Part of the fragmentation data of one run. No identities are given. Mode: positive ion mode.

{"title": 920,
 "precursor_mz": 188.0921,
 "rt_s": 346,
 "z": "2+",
 "msms": [[188.0918, 27], [170.0812, 100], [146.0600, 9], [142.0866, 14], [128.0708, 6], [126.0552, 5], [124.0760, 9], [96.0814, 13], [86.0972, 4], [84.0451, 30], [56.0504, 5]]}

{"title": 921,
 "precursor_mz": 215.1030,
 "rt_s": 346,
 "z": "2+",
 "msms": [[215.1039, 7], [116.0709, 100], [72.0816, 54], [70.0659, 27], [55.0551, 9]]}

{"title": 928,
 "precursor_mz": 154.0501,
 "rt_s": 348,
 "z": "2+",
 "msms": [[154.0499, 100], [140.0344, 1], [136.0397, 1], [126.0551, 7], [113.0349, 24], [110.0604, 5], [108.0448, 5], [96.0448, 1], [96.0086, 3], [82.0656, 1], [80.0501, 2], [70.0295, 4]]}

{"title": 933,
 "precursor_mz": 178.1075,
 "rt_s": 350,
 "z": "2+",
 "msms": [[178.1079, 29], [160.0969, 100], [136.0969, 56], [136.0767, 16], [133.0320, 73], [132.0842, 20], [130.0869, 11], [118.0869, 12], [118.0327, 9], [102.0557, 18], [100.0761, 18], [91.0552, 5], [87.0450, 4], [86.0226, 5], [84.0816, 5], [82.0661, 9], [74.0609, 22], [72.0454, 4], [61.0117, 4], [60.0452, 24], [58.0662, 5], [56.0505, 11]]}

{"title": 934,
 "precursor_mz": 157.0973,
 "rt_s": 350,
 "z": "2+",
 "msms": [[157.0974, 100], [139.0867, 98], [121.0762, 5], [116.0708, 7], [97.0653, 4], [95.0609, 17], [83.0611, 16], [82.0531, 8], [81.0454, 51], [70.0659, 5]]}

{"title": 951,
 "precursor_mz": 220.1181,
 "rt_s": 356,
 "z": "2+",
 "msms": [[220.1183, 95], [202.1077, 56], [184.0969, 33], [174.1131, 6], [142.0867, 4], [124.0760, 8], [116.0347, 16], [103.0760, 7], [98.0240, 7], [95.0497, 6], [90.0556, 100], [86.0971, 4], [85.0656, 4], [73.0848, 10], [72.0816, 12], [72.0452, 7], [70.0296, 9], [69.0706, 5], [67.0551, 7], [60.0454, 5]]}

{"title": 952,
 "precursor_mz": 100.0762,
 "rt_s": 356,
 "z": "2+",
 "msms": [[100.0762, 100], [93.9622, 1], [89.6445, 1], [89.6380, 1], [85.6192, 1], [85.6118, 2], [83.0862, 4], [82.0660, 3], [81.8511, 1], [81.8457, 1], [78.3783, 1], [78.3340, 1], [78.3276, 2], [78.3052, 1], [78.2289, 1], [77.9326, 1], [75.0320, 1], [70.6866, 1], [56.0504, 13], [55.0551, 4], [55.0187, 7], [54.1202, 1]]}

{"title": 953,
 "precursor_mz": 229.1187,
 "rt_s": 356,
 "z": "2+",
 "msms": [[229.1185, 21], [211.1080, 6], [116.0709, 100], [86.0971, 59], [70.0659, 35], [69.0707, 6]]}

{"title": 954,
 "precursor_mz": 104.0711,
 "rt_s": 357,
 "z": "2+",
 "msms": [[107.8610, 8], [104.0709, 27], [98.2117, 6], [96.2077, 6], [93.5865, 7], [86.0608, 100], [85.2698, 7], [81.4990, 7], [81.4538, 8], [78.1506, 6], [78.0423, 8], [78.0324, 7], [78.0240, 7], [78.0163, 7], [74.7906, 7], [74.0611, 51], [71.6563, 6], [70.6849, 7], [60.0453, 11], [58.9249, 6], [58.0661, 20], [57.0343, 7]]}

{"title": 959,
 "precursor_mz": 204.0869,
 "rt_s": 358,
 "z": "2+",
 "msms": [[186.1129, 10], [186.0762, 100], [168.0663, 5], [158.1179, 31], [158.0817, 5], [144.0656, 56], [138.0549, 20], [126.0551, 34], [116.0711, 11], [115.0590, 14], [114.0557, 5], [98.0607, 13], [96.0451, 5], [90.0556, 4], [87.0643, 5], [86.0609, 4], [84.0452, 13], [81.0340, 7], [70.0660, 5], [60.0454, 10], [56.0503, 19]]}

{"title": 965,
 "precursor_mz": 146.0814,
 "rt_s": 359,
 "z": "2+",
 "msms": [[157.3439, 4], [154.9343, 5], [146.0806, 48], [128.0707, 38], [128.0495, 29], [100.7650, 4], [100.0762, 100], [90.9277, 5], [86.7857, 4], [86.7795, 5], [86.3570, 6], [86.0614, 16], [82.0664, 20], [79.5766, 5], [79.4012, 5], [79.3746, 5], [77.9358, 6], [76.0599, 5], [76.0416, 7], [72.0820, 14], [70.6889, 6], [54.1224, 5]]}

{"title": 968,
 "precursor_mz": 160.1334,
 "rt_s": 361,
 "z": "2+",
 "msms": [[160.1333, 95], [114.0917, 22], [100.0762, 100], [60.0816, 13], [59.0739, 4], [58.0660, 9]]}

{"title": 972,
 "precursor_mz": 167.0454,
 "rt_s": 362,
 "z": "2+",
 "msms": [[167.0452, 100], [140.0343, 53], [122.0240, 5], [110.0353, 9], [104.0136, 10], [94.0294, 15], [78.0346, 7]]}

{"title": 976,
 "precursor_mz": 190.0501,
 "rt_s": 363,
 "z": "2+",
 "msms": [[190.0502, 89], [172.0972, 43], [144.1020, 100], [128.0497, 10], [126.0916, 12], [119.0900, 7], [118.0864, 6], [116.0710, 4], [116.0499, 11], [102.0920, 8], [86.0608, 5], [85.0655, 7], [84.0815, 15], [73.0849, 13], [72.0816, 21], [70.0661, 4], [55.0551, 6]]}

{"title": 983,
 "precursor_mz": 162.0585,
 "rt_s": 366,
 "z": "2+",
 "msms": [[162.0583, 100], [145.0320, 11], [120.0117, 37], [116.0532, 75], [88.0400, 4], [74.0067, 38], [73.0114, 4], [70.0659, 6]]}

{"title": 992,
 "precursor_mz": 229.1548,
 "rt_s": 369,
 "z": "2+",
 "msms": [[229.1547, 29], [211.1078, 26], [193.0975, 21], [183.0922, 5], [175.0867, 7], [151.0870, 6], [147.0920, 6], [145.0761, 5], [133.0759, 8], [121.0762, 5], [116.0710, 100], [92.0500, 4], [86.0971, 62], [70.0659, 30], [69.0707, 4]]}

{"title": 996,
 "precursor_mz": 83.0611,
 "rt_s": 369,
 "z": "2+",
 "msms": [[94.3643, 12], [94.3583, 10], [86.3628, 11], [85.9766, 14], [85.9708, 11], [85.9152, 10], [83.0612, 100], [78.6875, 11], [78.6596, 13], [78.6538, 15], [78.5638, 10], [75.3434, 11], [75.3279, 12], [75.2984, 11], [75.2742, 9], [72.2881, 12], [72.2425, 12], [72.2383, 19], [72.2335, 10], [69.3210, 11], [66.5765, 10], [54.1256, 11]]}

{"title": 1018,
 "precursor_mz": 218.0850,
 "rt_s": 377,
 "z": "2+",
 "msms": [[218.0847, 100], [200.1280, 23], [200.0921, 2], [172.0791, 9], [154.1227, 3], [128.0710, 6], [98.0970, 3], [88.0762, 1], [86.0970, 2], [85.0655, 2], [82.0659, 14], [78.4825, 1], [73.0114, 10], [67.0550, 2], [55.0550, 3]]}

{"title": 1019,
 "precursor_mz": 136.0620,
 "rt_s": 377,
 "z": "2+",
 "msms": [[136.0619, 100], [119.0355, 10], [94.0406, 2], [92.0250, 1]]}

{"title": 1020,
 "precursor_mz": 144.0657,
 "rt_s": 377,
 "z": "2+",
 "msms": [[144.0656, 96], [115.0506, 6], [98.0606, 100], [70.0660, 16]]}

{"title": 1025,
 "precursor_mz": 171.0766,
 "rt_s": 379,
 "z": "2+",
 "msms": [[171.0765, 100], [153.0655, 10], [126.0918, 2], [125.1077, 10], [125.0711, 43], [111.0558, 4], [97.0765, 12], [96.0687, 28], [95.0610, 6], [89.0716, 7], [81.0454, 4], [72.0814, 4], [72.0452, 6], [58.0660, 5], [55.0550, 2]]}

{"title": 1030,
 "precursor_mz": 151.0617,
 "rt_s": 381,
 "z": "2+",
 "msms": [[151.0616, 100], [134.0353, 1], [133.0510, 5], [110.0353, 8], [108.0562, 4], [107.0244, 1], [92.0250, 1], [82.0409, 2], [55.0299, 2]]}

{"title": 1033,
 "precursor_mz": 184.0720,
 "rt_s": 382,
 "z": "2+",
 "msms": [[167.0452, 100], [166.0865, 13], [142.0866, 18], [140.0343, 27], [138.0552, 13], [124.0758, 34], [122.0243, 4], [95.0497, 16], [94.0296, 5], [67.0552, 11]]}

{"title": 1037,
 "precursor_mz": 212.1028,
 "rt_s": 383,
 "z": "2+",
 "msms": [[194.0950, 8], [194.0798, 9], [168.0690, 9], [166.0978, 40], [156.0769, 55], [123.0112, 28], [110.0717, 100], [109.0763, 9], [95.0608, 8], [90.0919, 27], [88.0761, 11], [83.0609, 15], [72.9764, 4], [72.0816, 32], [59.0499, 11], [58.0661, 42]]}

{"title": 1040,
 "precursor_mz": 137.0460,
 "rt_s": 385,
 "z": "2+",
 "msms": [[137.0461, 100], [120.0392, 1], [119.0354, 3], [110.0352, 9], [94.0405, 2], [83.0246, 1], [82.0406, 1], [55.0300, 2]]}

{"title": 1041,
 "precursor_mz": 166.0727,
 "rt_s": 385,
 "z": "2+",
 "msms": [[166.0726, 100], [149.0458, 11], [142.0611, 1], [124.0760, 1], [124.0508, 5], [121.0510, 1], [120.0811, 4], [107.0243, 1], [96.0561, 1], [94.0408, 1], [79.0296, 1], [69.0453, 1]]}

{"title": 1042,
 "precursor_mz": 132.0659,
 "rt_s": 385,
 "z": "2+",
 "msms": [[153.8494, 6], [132.0676, 8], [114.0919, 8], [100.0606, 5], [90.0555, 100], [86.3567, 6], [86.0972, 42], [86.0762, 6], [86.0612, 21], [86.0549, 5], [86.0442, 6], [86.0060, 6], [82.2824, 6], [82.2602, 5], [78.7495, 6], [78.7419, 7], [78.7259, 8], [77.9390, 5], [75.4249, 5], [75.4097, 5], [72.3240, 6], [72.3177, 5]]}

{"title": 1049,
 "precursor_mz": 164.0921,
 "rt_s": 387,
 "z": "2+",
 "msms": [[164.0918, 13], [147.0653, 100], [146.0814, 53], [136.0970, 20], [129.0547, 57], [122.0075, 30], [120.0815, 7], [118.0490, 53], [111.0446, 20], [100.0759, 6], [100.0250, 27], [85.0291, 5], [82.0151, 6], [81.9794, 5], [76.0026, 24], [75.0449, 71], [75.0070, 5], [74.0609, 23], [73.0292, 62], [72.0451, 6], [70.0660, 7], [57.0344, 30]]}

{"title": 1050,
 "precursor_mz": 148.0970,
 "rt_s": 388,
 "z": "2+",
 "msms": [[154.0858, 12], [131.0706, 100], [130.0869, 43], [121.7772, 14], [113.0603, 66], [107.8732, 12], [95.0499, 12], [94.3747, 12], [86.0696, 12], [85.9922, 13], [85.9852, 18], [85.0659, 24], [82.2719, 14], [82.2111, 17], [78.7312, 15], [78.6912, 14], [78.6792, 14], [78.6736, 14], [75.3768, 13], [72.2565, 17], [67.0552, 16], [64.4109, 12]]}

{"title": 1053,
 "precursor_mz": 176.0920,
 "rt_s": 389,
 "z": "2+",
 "msms": [[176.0917, 14], [158.0812, 10], [134.0812, 9], [130.1228, 100], [130.0862, 61], [130.0654, 97], [116.0710, 6], [112.1125, 13], [112.0761, 6], [103.0548, 6], [88.0763, 10], [87.0270, 6], [85.0652, 6], [71.0499, 18], [70.0659, 26], [58.0660, 6], [56.0503, 12]]}

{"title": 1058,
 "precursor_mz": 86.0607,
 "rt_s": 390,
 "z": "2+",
 "msms": [[94.6756, 1], [86.0608, 100], [82.4372, 1], [82.3248, 1], [78.8422, 1], [78.8373, 1], [78.8041, 1], [78.7999, 1], [78.7632, 1], [75.5993, 1], [75.5248, 1], [75.5143, 1], [75.4503, 1], [72.4033, 1], [69.5738, 1], [69.4456, 1], [69.0343, 6], [68.0502, 1], [66.7341, 1], [66.6975, 1], [58.9350, 1], [58.8791, 1]]}

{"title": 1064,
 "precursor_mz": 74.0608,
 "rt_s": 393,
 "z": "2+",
 "msms": [[74.0608, 100], [57.0344, 41], [56.0504, 84]]}

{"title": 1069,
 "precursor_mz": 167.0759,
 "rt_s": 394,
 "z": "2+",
 "msms": [[167.0760, 100], [150.0501, 13], [140.0344, 50], [125.0546, 6], [122.0240, 3], [104.0137, 9], [94.0294, 15], [78.0345, 6]]}

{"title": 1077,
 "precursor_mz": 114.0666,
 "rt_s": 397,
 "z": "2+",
 "msms": [[114.0666, 100], [104.0821, 1], [86.0719, 8], [79.0550, 1], [78.6148, 1], [72.0451, 2], [68.0503, 1]]}

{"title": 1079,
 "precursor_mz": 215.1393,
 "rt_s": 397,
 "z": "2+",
 "msms": [[215.1380, 32], [197.0922, 58], [179.0816, 49], [167.0818, 8], [161.0710, 17], [151.0863, 6], [149.0706, 6], [137.0711, 18], [133.0761, 13], [122.0841, 5], [116.0710, 100], [108.0686, 7], [107.0608, 11], [94.0531, 6], [72.0816, 56], [70.0660, 44], [55.0551, 9]]}

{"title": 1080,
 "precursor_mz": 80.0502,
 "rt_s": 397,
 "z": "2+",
 "msms": [[80.0502, 100], [53.0395, 2]]}

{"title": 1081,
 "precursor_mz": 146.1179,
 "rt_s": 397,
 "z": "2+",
 "msms": [[146.1177, 16], [128.0707, 5], [100.1126, 76], [100.0762, 58], [86.0608, 100], [84.0449, 8], [82.0659, 10], [72.0815, 4], [69.0707, 4], [56.0505, 4]]}

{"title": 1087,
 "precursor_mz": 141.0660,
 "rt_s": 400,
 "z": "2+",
 "msms": [[141.0659, 100], [123.0556, 3], [97.0765, 2], [96.0687, 18], [95.0609, 33], [68.0502, 2]]}

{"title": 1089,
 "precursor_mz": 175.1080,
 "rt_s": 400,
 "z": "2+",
 "msms": [[175.1067, 5], [72.0816, 100], [55.0552, 10]]}

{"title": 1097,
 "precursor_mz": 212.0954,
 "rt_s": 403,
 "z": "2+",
 "msms": [[212.0952, 100], [194.0817, 1], [168.0688, 1], [166.0978, 1], [156.0774, 1], [136.0759, 1], [123.0113, 3], [110.0717, 2], [90.0920, 3], [88.0765, 1], [83.0611, 1], [72.0816, 4], [59.0501, 1], [58.0660, 5]]}

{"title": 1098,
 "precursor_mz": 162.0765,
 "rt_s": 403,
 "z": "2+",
 "msms": [[162.0762, 47], [145.0320, 10], [144.0657, 76], [120.0658, 55], [120.0116, 27], [116.0709, 85], [116.0533, 62], [106.0502, 5], [103.0394, 19], [102.0555, 55], [85.0291, 5], [84.0451, 100], [79.0180, 4], [78.9451, 4], [74.0609, 39], [74.0067, 27], [73.0116, 4], [72.0454, 5], [70.0661, 5], [60.0454, 12], [57.0345, 9], [56.0504, 21]]}

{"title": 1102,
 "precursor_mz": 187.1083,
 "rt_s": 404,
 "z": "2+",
 "msms": [[187.1073, 43], [169.0976, 7], [116.0710, 100], [70.0659, 33]]}

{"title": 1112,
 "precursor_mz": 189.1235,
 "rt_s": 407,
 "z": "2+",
 "msms": [[189.1233, 13], [147.0767, 4], [143.1181, 100], [132.1022, 82], [114.0554, 10], [86.0971, 90], [86.0608, 8], [75.0562, 11], [69.0707, 8]]}

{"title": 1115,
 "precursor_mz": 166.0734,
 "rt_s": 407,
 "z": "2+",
 "msms": [[166.0726, 40], [149.0461, 7], [120.0812, 100], [103.0548, 17]]}

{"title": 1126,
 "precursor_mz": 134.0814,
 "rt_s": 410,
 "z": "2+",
 "msms": [[136.7734, 11], [134.0809, 18], [121.7800, 13], [117.0547, 56], [116.0705, 40], [107.8745, 12], [101.1775, 11], [99.0449, 100], [93.8422, 12], [86.0607, 13], [85.6251, 13], [85.5294, 15], [85.5012, 13], [81.9192, 11], [81.7728, 12], [81.7467, 13], [78.3426, 12], [78.2590, 13], [75.0893, 13], [74.9622, 14], [70.6941, 11], [69.0342, 19]]}

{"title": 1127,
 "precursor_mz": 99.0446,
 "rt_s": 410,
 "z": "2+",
 "msms": [[99.0450, 8], [81.0343, 4], [71.0501, 8], [69.0343, 100], [53.0397, 8]]}

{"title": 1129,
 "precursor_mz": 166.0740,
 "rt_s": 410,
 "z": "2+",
 "msms": [[166.0722, 10], [120.0811, 100], [103.0547, 18]]}

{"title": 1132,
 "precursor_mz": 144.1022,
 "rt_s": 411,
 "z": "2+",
 "msms": [[144.1019, 59], [98.0970, 100], [98.0605, 32], [84.0450, 9], [81.0705, 7], [70.0659, 7], [56.0504, 14]]}

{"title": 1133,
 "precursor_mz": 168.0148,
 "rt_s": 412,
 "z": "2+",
 "msms": [[150.9885, 24], [150.0551, 17], [140.0706, 8], [140.0339, 5], [138.0545, 5], [122.0881, 76], [122.0604, 9], [121.0846, 22], [120.0811, 100], [120.0117, 34], [105.0616, 11], [104.0583, 5], [103.0548, 17], [96.0449, 5], [78.9678, 82], [74.0067, 17]]}

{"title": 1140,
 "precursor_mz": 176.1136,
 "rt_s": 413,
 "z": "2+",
 "msms": [[176.1135, 8], [158.0791, 4], [129.1049, 100], [111.0815, 17]]}

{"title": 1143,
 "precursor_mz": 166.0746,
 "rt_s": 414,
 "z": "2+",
 "msms": [[120.0811, 100], [103.0547, 18]]}

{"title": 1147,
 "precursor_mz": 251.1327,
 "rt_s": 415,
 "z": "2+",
 "msms": [[251.1330, 10], [233.1213, 100], [215.1109, 28], [205.1265, 20], [187.1160, 37], [186.1127, 5], [87.0322, 7], [72.0816, 6]]}

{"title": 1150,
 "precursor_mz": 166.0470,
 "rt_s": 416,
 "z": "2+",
 "msms": [[120.0812, 100], [103.0548, 18]]}

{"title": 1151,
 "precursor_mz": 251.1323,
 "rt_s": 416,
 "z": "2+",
 "msms": [[251.1329, 12], [233.1214, 100], [215.1108, 25], [205.1267, 20], [187.1159, 33], [186.1122, 5], [169.1061, 4], [87.0322, 6], [72.0816, 7]]}

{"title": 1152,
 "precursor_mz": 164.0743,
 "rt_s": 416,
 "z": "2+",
 "msms": [[164.0739, 73], [146.0816, 9], [133.0320, 100], [118.0689, 87], [116.0710, 36], [100.0250, 9], [88.0399, 8], [87.0271, 5], [70.0660, 86], [61.0115, 27]]}

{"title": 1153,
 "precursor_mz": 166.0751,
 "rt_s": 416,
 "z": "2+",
 "msms": [[120.0811, 100], [103.0547, 20]]}

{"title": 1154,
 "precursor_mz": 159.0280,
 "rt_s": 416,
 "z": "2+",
 "msms": [[159.0279, 100], [153.7895, 4], [138.5594, 3], [131.8503, 3], [114.0921, 4], [107.8732, 3], [97.0656, 3], [94.6247, 3], [86.3575, 4], [86.1899, 4], [82.4061, 3], [79.0080, 3], [78.9157, 3], [78.8658, 3], [78.8613, 4], [78.8564, 3], [75.7052, 3], [72.4474, 3], [72.0817, 4], [70.0660, 13], [66.7484, 3], [64.4118, 3]]}

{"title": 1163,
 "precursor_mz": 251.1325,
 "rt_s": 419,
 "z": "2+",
 "msms": [[251.1326, 11], [233.1216, 100], [215.1110, 30], [205.1268, 23], [187.1161, 38], [169.1051, 5], [87.0322, 7], [73.0849, 5], [72.0816, 6]]}

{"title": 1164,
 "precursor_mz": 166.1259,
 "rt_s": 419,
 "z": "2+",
 "msms": [[120.0812, 100], [103.0548, 16]]}

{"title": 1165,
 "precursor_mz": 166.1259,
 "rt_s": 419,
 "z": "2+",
 "msms": [[120.0812, 100], [103.0547, 13]]}

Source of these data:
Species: Homo sapiens
Instrument: Thermo Q Exactive HF hybrid Orbitrap
Sample: material: feces; clinical group: peanut allergic; chromatography: HILIC; SeQuant ZIC-pHILIC (150 x 2.1 mm,5um); allergic infant: Allergic 8 yrs
Data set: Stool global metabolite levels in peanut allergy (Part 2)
